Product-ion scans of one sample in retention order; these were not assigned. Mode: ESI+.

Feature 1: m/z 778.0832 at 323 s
209.063 7
211.057 7
219.110 8
311.157 7
530.998 6
540.929 8
552.906 6
554.922 6
693.990 100
694.072 11
694.993 10
695.120 7
696.008 6
708.986 10

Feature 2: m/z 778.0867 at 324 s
261.056 8
304.832 6
322.868 11
363.209 6
400.939 6
481.120 6
501.015 8
517.101 6
565.832 6
693.992 100
694.983 15
696.020 8
709.031 7
735.955 7

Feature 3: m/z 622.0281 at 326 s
225.145 11
229.926 11
343.189 8
353.954 11
379.112 8
455.982 14
471.960 8
475.989 11
518.978 8
540.006 14
545.019 9
548.996 11
558.015 9
622.023 100

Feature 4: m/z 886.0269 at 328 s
248.118 10
290.191 7
339.134 7
404.915 7
576.751 7
610.616 8
633.774 10
651.070 12
738.187 9
780.841 8
843.989 100
844.992 29
845.994 8
866.599 12

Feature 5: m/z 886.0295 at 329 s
280.916 8
336.939 10
355.981 10
505.296 10
542.910 11
611.964 11
614.924 10
640.699 9
681.005 10
708.410 11
722.796 8
790.941 8
843.978 100
844.979 20

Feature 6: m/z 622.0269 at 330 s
212.969 9
266.939 9
289.951 8
292.033 10
304.889 10
329.949 9
334.889 11
397.186 9
457.984 8
475.941 8
477.984 12
526.843 8
540.025 24
622.031 100

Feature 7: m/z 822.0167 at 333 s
185.045 13
314.934 11
336.122 12
375.850 11
405.057 10
431.173 11
443.894 11
453.998 12
587.063 10
672.791 11
691.509 14
695.211 10
783.906 11
822.018 100

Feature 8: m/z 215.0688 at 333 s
182.093 14
184.112 75
187.126 11
198.089 9
204.062 20
212.108 100

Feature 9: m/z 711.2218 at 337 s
268.096 2
334.094 1
336.122 6
337.120 2
370.056 3
388.072 2
398.091 62
398.336 1
399.093 9
400.096 3
416.101 100
417.103 16
418.100 3
420.101 2

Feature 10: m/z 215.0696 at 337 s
172.043 7
173.805 5
182.099 7
184.112 74
185.120 12
186.117 6
190.055 10
191.070 6
194.096 8
195.096 8
196.134 5
200.110 5
212.107 100
213.112 21

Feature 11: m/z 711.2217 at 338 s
316.085 2
334.095 2
336.122 5
337.126 2
346.093 2
370.058 2
388.069 4
398.090 66
399.096 13
400.098 2
416.102 100
417.104 20
418.110 3
637.047 1

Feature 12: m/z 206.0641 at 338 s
168.079 18
184.109 100
191.119 13

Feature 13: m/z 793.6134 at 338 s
318.094 10
333.109 52
336.120 32
337.130 9
338.132 7
341.103 8
342.116 100
343.124 14
344.143 10
390.108 15
395.934 8
406.033 8
640.225 7
747.932 12

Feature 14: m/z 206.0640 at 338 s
184.115 100
190.085 47

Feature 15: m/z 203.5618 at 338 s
183.107 72
184.111 100
184.135 48
185.117 29
202.049 46

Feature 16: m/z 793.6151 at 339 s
268.095 10
279.087 8
333.112 37
333.221 9
334.113 21
336.118 24
342.119 100
343.119 7
343.154 10
388.062 8
603.039 8
630.444 9
724.142 9
748.942 9

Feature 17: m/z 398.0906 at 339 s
184.111 11
213.114 18
258.079 15
268.092 31
276.092 30
294.100 18
298.071 31
316.083 35
334.096 100
335.098 23
336.117 21
370.064 30
371.099 16
378.085 19

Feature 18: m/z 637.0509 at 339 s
202.003 7
262.990 9
298.065 8
331.977 7
336.125 23
365.094 7
373.106 11
436.866 8
493.836 8
623.035 11
623.526 20
624.066 8
635.341 15
637.052 100

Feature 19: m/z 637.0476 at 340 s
285.064 7
298.072 7
301.020 7
324.033 7
333.709 9
336.118 15
343.122 7
388.116 9
396.044 11
421.078 10
519.008 7
550.015 8
632.044 9
637.044 100

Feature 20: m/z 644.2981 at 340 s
212.102 4
268.095 100
269.100 18
286.106 16
287.113 8
314.142 22
315.149 3
333.110 13
336.119 42
337.123 4
342.116 7
462.996 3
489.668 6
599.946 4

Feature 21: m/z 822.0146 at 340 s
233.079 21
336.115 48
384.899 21
402.257 26
510.227 31
510.299 30
510.415 25
528.223 41
614.812 21
642.981 21
666.963 22
712.981 24
759.081 27
822.019 100

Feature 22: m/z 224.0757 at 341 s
184.093 21
192.055 34
207.032 21
212.106 100
213.112 36
222.069 26

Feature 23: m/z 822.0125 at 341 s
198.991 13
336.122 26
363.807 13
394.918 15
493.098 10
503.078 15
520.868 9
528.232 16
535.065 10
547.794 13
620.738 12
690.019 9
759.307 11
822.015 100

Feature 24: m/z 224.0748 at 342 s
182.099 27
184.110 35
184.125 45
212.110 100

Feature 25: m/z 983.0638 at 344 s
201.070 8
336.117 19
390.099 11
397.451 9
486.034 9
576.752 11
622.876 10
652.976 8
665.901 10
701.042 8
808.754 8
922.010 100
922.999 19
944.040 8

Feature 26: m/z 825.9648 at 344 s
315.113 2
336.107 2
409.076 3
481.892 2
488.430 4
505.786 2
581.930 2
623.892 2
689.267 2
695.945 3
731.936 2
752.913 3
822.009 2
825.972 100

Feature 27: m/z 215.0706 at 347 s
168.086 72
178.965 67
184.105 89
198.143 100
212.106 99

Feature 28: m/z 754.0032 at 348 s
377.023 5
437.020 5
440.046 5
473.005 6
495.651 7
558.192 5
578.712 7
651.038 5
675.987 7
700.943 7
711.961 100
712.960 11
713.954 35
736.982 5

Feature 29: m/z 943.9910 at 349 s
226.996 5
365.134 4
388.014 5
395.470 7
409.082 6
424.480 4
480.472 10
480.978 5
489.856 4
534.898 5
651.679 5
697.011 5
793.735 6
943.989 100

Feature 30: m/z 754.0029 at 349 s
184.830 5
285.926 4
337.231 5
446.173 4
458.301 4
503.998 4
519.105 4
522.900 4
579.923 10
581.922 4
711.961 100
712.956 7
713.951 43
714.955 5

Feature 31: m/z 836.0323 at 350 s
329.016 8
340.955 13
348.744 10
464.058 9
572.821 9
713.115 9
718.989 9
719.123 9
732.933 10
756.926 8
777.091 9
808.001 100
809.041 10
836.034 76

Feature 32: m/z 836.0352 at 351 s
333.205 11
336.875 10
369.998 15
418.099 13
531.423 10
543.946 10
563.981 10
672.855 10
693.015 10
754.913 12
808.006 100
809.002 18
817.950 11
836.031 61

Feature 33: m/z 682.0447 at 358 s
219.109 13
229.026 12
257.953 16
262.935 16
322.925 12
442.072 13
498.918 12
510.853 14
537.018 13
583.836 23
597.948 100
599.949 49
679.450 18
680.467 15

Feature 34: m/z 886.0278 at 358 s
365.099 20
384.995 11
439.219 10
469.137 10
552.768 9
624.876 14
664.709 9
739.817 10
741.998 10
762.814 11
813.030 10
835.265 9
843.985 100
844.592 12

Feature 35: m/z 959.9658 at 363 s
457.487 7
478.018 7
490.145 12
503.741 11
565.195 7
635.624 8
645.100 8
649.061 9
768.711 7
904.086 8
921.165 7
933.995 7
942.992 8
957.988 100

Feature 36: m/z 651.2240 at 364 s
215.073 7
246.078 11
254.945 7
336.122 20
337.103 100
338.111 32
374.886 6
414.664 7
429.039 9
432.760 9
440.211 7
483.060 7
508.680 7
558.043 6

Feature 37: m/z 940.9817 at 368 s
339.228 78
348.960 72
399.051 68
499.001 70
571.031 64
574.429 62
588.964 76
597.061 80
631.008 96
709.096 68
712.480 100
773.135 66
817.639 67
872.992 63

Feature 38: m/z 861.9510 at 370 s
246.103 14
265.174 15
289.930 18
495.090 14
498.800 14
581.260 13
611.868 14
614.990 11
629.720 11
773.054 11
791.189 12
801.360 12
806.929 14
861.949 100

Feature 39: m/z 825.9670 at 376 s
290.988 2
317.051 3
392.874 2
553.057 2
597.126 2
617.015 2
624.954 3
636.063 2
689.840 3
750.876 2
821.949 2
822.008 4
823.026 6
825.969 100

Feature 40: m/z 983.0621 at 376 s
408.009 14
458.003 10
460.565 9
484.074 9
515.678 13
521.291 14
616.960 9
653.053 12
882.988 9
903.327 9
921.381 13
922.007 100
922.993 10
923.043 13

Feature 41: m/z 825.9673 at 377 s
208.059 3
245.904 3
369.079 3
409.051 3
563.972 2
693.934 3
696.023 3
706.934 3
786.339 2
822.015 8
822.403 4
823.016 5
823.071 4
825.966 100

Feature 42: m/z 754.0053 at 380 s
189.038 6
239.022 7
364.944 9
450.934 5
487.280 6
491.058 5
582.933 7
608.030 5
684.230 6
699.028 5
711.957 100
712.965 24
713.955 39
716.991 6

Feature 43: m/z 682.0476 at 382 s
200.980 16
308.766 13
353.954 13
408.994 16
461.217 12
466.716 12
582.998 12
595.086 14
597.951 100
600.951 13
642.281 14
647.054 14
649.893 13
663.077 16

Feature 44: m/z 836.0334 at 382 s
354.328 9
357.150 9
386.901 10
486.237 9
490.074 12
508.727 8
656.835 9
736.943 8
808.007 100
808.994 20
809.046 13
810.002 14
821.039 11
836.039 54

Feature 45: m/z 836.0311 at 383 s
308.890 8
345.031 10
431.948 8
497.028 12
531.997 12
606.693 9
630.524 8
666.810 10
675.988 9
676.990 10
681.408 11
807.999 100
809.014 23
836.033 94

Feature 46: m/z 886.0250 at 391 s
438.663 6
498.137 8
531.027 6
570.891 8
636.914 10
670.810 7
672.969 8
685.877 6
745.476 6
804.964 6
825.973 7
843.982 100
844.971 18
845.036 10

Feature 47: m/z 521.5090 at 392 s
175.042 100
265.039 79
273.971 99
286.925 75
288.082 74
288.936 91
316.897 93
333.170 97
350.974 74
358.999 77
373.847 93
395.988 82
415.149 86
433.938 75

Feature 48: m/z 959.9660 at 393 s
246.112 7
309.216 7
362.989 6
481.006 11
597.682 8
630.190 8
646.917 6
705.030 7
753.033 7
788.966 6
860.328 6
898.976 6
918.973 6
957.995 100

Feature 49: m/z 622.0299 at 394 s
182.155 11
196.027 15
269.851 10
376.692 8
388.068 13
394.962 11
408.936 13
425.089 19
523.465 13
540.008 54
548.799 10
562.980 11
601.162 11
622.032 100

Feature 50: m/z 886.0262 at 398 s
232.162 8
538.600 10
543.119 9
563.522 10
594.469 12
641.972 13
650.129 9
654.871 9
673.808 8
681.610 9
728.582 9
734.091 9
843.980 100
844.982 18

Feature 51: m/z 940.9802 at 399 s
243.035 90
388.138 61
480.476 100
489.073 58
493.213 70
617.533 56
619.958 65
666.647 90
694.965 69
699.778 55
743.738 66
766.791 61
901.014 53
919.984 53

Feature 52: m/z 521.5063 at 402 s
184.070 33
255.958 29
292.957 28
320.973 23
348.970 25
368.973 30
386.471 37
395.477 40
418.776 23
433.944 70
442.491 35
453.960 29
454.934 100
519.330 46

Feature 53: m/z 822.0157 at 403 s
210.076 13
281.921 17
370.920 21
466.755 18
480.887 14
554.815 16
586.324 18
603.051 16
691.489 13
712.988 14
720.689 15
745.033 13
757.961 13
822.009 100

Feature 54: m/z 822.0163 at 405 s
323.940 14
402.950 13
502.073 16
524.859 20
533.060 17
603.033 13
621.225 14
635.833 13
658.976 15
686.912 20
709.056 18
747.398 16
764.977 13
822.016 100

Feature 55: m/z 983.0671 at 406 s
455.033 9
626.640 9
634.911 11
639.404 10
691.112 12
706.342 10
737.078 12
743.917 13
754.878 15
769.637 10
834.737 10
875.489 9
922.009 100
923.011 20

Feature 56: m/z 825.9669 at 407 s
296.086 3
339.363 3
474.032 3
543.905 3
547.043 3
577.996 2
586.535 2
689.990 4
693.958 6
802.383 2
807.040 4
822.003 2
823.021 3
825.975 100

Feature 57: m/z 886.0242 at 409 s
328.113 12
354.813 14
457.009 12
468.527 11
519.978 11
544.819 11
575.499 12
608.935 13
616.757 13
660.951 14
700.888 12
816.994 15
843.976 100
844.980 24

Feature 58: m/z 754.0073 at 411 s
202.988 4
392.869 4
451.948 7
468.690 4
473.904 4
487.926 4
519.873 6
599.944 6
668.989 4
711.955 100
712.960 21
713.953 26
714.956 7
733.995 4

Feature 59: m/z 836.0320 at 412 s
175.988 11
263.197 12
346.974 11
426.676 12
442.243 11
467.046 10
504.940 12
526.812 12
564.015 11
675.997 15
723.017 10
807.999 100
808.995 34
836.028 66

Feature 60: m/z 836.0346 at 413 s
303.904 9
313.042 12
354.787 14
369.021 9
380.803 8
479.967 8
533.071 9
583.211 11
635.358 11
773.197 9
775.053 9
808.001 100
809.013 19
836.030 95

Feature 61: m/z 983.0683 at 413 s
242.981 13
291.190 14
302.918 12
436.888 11
536.572 12
548.794 12
583.289 14
646.701 11
716.350 15
771.392 14
824.685 11
911.889 16
922.014 100
923.004 19

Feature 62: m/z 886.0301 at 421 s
315.017 9
325.264 8
418.862 9
554.832 13
642.045 11
655.985 11
667.104 12
731.963 9
734.999 9
795.553 10
823.033 10
843.617 9
843.985 100
845.010 21

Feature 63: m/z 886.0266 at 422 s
342.030 16
416.068 13
455.042 11
537.459 12
572.107 12
594.787 13
667.661 15
725.013 12
725.162 12
828.913 15
843.984 100
844.042 19
844.983 29
884.322 14

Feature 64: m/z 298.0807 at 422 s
212.861 12
248.984 12
249.988 11
255.130 15
260.175 13
265.019 16
266.997 20
268.102 15
268.996 8
283.030 100
284.023 18
285.027 27

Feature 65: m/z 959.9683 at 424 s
256.109 9
275.070 8
445.077 6
451.846 8
467.895 8
498.987 6
580.848 6
610.180 5
707.456 8
796.942 8
850.500 6
900.964 6
922.011 12
957.992 100

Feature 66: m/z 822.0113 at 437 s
269.866 22
319.957 18
364.910 18
386.935 17
429.893 17
551.121 15
581.927 17
615.874 16
624.811 16
631.933 15
669.143 15
752.986 20
808.034 20
822.021 100

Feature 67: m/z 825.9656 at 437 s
340.912 3
341.087 4
381.017 4
514.750 4
549.905 4
577.839 3
611.693 4
693.956 5
729.970 4
760.990 3
822.008 9
822.180 4
823.012 4
825.969 100

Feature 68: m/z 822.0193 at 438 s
302.791 19
400.214 13
415.898 13
463.173 16
501.031 13
563.135 13
628.838 15
650.563 16
662.500 21
722.453 17
753.044 19
765.360 19
768.053 16
822.016 100

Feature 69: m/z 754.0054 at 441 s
321.227 8
336.888 10
423.018 11
425.322 7
430.691 9
523.049 8
526.818 7
572.739 7
684.420 9
711.950 100
712.065 9
712.964 30
713.949 48
714.935 7

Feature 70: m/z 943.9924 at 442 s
296.917 10
382.885 6
424.760 8
440.924 6
574.656 6
595.068 7
598.717 6
618.531 9
657.418 7
663.867 5
795.369 7
902.035 6
921.459 5
943.993 100

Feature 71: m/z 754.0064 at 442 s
349.235 3
355.172 7
395.926 3
404.952 3
492.709 3
579.943 8
580.974 3
592.818 3
599.175 4
684.367 4
711.955 100
712.967 15
713.951 29
714.954 7

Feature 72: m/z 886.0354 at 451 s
352.788 7
410.870 10
434.930 8
450.675 9
475.827 7
604.820 7
615.044 10
694.315 13
698.957 7
843.976 100
844.973 12
845.966 7
867.435 8
873.521 12

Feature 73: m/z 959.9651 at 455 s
197.022 9
257.052 10
282.838 8
342.220 9
425.222 8
447.959 14
504.922 12
610.883 8
685.183 10
697.549 10
712.293 9
766.981 12
957.985 100
958.113 9

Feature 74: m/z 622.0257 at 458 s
198.861 10
266.062 7
269.989 14
321.238 12
353.128 9
383.051 7
387.956 9
465.273 13
467.200 14
479.963 10
545.314 18
563.103 10
586.174 8
622.029 100

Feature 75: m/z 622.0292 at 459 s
190.853 12
228.821 14
231.982 14
285.106 15
302.090 33
311.257 13
350.055 15
373.879 17
396.935 15
413.190 14
477.992 23
486.896 13
558.010 17
622.025 100

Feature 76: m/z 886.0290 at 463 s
251.242 12
278.942 19
314.886 10
366.344 14
574.231 16
575.543 15
595.339 11
612.636 12
680.028 16
699.431 16
721.637 11
781.427 14
843.978 100
845.012 17

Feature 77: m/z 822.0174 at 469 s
179.031 15
290.792 12
343.229 10
371.096 11
454.754 10
521.025 13
536.579 15
576.871 10
599.013 19
603.065 15
693.930 10
716.844 20
758.016 17
822.019 100

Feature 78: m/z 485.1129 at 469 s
203.018 8
209.031 10
219.021 8
223.064 11
225.043 31
227.036 33
266.997 8
283.054 21
298.893 9
299.060 15
300.064 9
301.059 28
357.084 11
485.113 100

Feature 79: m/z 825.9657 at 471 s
263.122 3
357.933 4
449.930 3
455.968 3
485.157 3
487.116 3
517.348 3
577.977 3
693.929 3
696.824 4
737.451 3
822.024 7
822.533 3
825.966 100

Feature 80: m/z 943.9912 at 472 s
232.835 11
275.242 10
339.292 11
372.719 15
483.050 11
565.893 11
646.127 14
656.799 14
777.042 11
807.980 11
822.045 11
826.043 12
886.460 12
943.990 100

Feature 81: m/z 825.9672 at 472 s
375.177 6
381.032 3
465.273 4
471.918 6
479.265 4
507.845 4
529.116 4
577.210 3
689.904 5
749.230 4
783.923 4
806.419 4
822.012 8
825.970 100

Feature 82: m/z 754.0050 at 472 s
242.912 4
332.765 4
382.734 3
398.716 4
417.900 4
432.686 4
483.008 4
568.795 5
579.938 4
581.954 4
591.285 6
711.955 100
712.961 19
713.952 23

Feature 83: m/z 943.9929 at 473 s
236.828 11
306.199 9
349.238 8
382.727 8
426.681 8
430.672 8
565.479 11
638.910 10
667.823 9
729.425 8
787.321 8
849.579 10
926.110 7
943.990 100

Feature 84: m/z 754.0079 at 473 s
266.195 4
278.187 4
369.165 5
407.237 5
579.926 6
581.931 4
691.958 6
707.994 6
708.891 4
711.960 100
712.964 12
713.305 5
713.953 26
721.405 5

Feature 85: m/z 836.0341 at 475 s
240.914 11
337.101 11
499.082 13
511.736 12
547.047 12
601.330 11
682.767 15
758.180 12
776.814 12
808.000 100
809.028 13
815.508 11
834.288 11
836.032 52

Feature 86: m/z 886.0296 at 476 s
349.005 15
397.290 11
464.764 13
472.218 11
514.826 13
572.679 15
592.582 11
603.047 11
743.106 10
760.046 11
773.990 14
843.988 100
844.980 14
884.494 15

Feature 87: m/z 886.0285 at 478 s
198.859 9
245.144 13
332.768 13
372.705 10
446.967 9
453.059 10
523.901 8
632.193 8
712.974 9
761.487 10
773.680 12
829.570 11
843.979 100
844.976 23

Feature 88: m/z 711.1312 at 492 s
294.876 11
343.016 16
379.932 14
408.172 15
413.234 12
419.013 11
424.995 17
460.189 11
479.012 15
489.008 13
655.036 12
699.035 16
709.568 19
711.123 100

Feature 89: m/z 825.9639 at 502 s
188.027 4
252.944 4
278.935 4
351.165 4
364.417 3
404.809 3
459.079 3
467.965 3
645.868 3
783.924 3
784.146 3
822.015 8
823.013 4
825.968 100

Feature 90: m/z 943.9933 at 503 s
275.185 13
343.219 11
364.901 18
375.173 12
401.212 10
402.674 15
426.393 17
449.290 11
562.896 11
597.508 13
631.008 11
685.374 11
765.212 10
943.991 100

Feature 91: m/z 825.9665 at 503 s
199.966 6
254.827 6
358.774 5
361.794 4
469.924 4
549.483 4
614.799 4
651.466 4
655.000 4
674.286 6
693.939 7
740.620 5
822.014 11
825.962 100

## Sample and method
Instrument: maXis
Method: C18 reversed phase, ESI, maXis Q-TOF
Run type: standard
Title: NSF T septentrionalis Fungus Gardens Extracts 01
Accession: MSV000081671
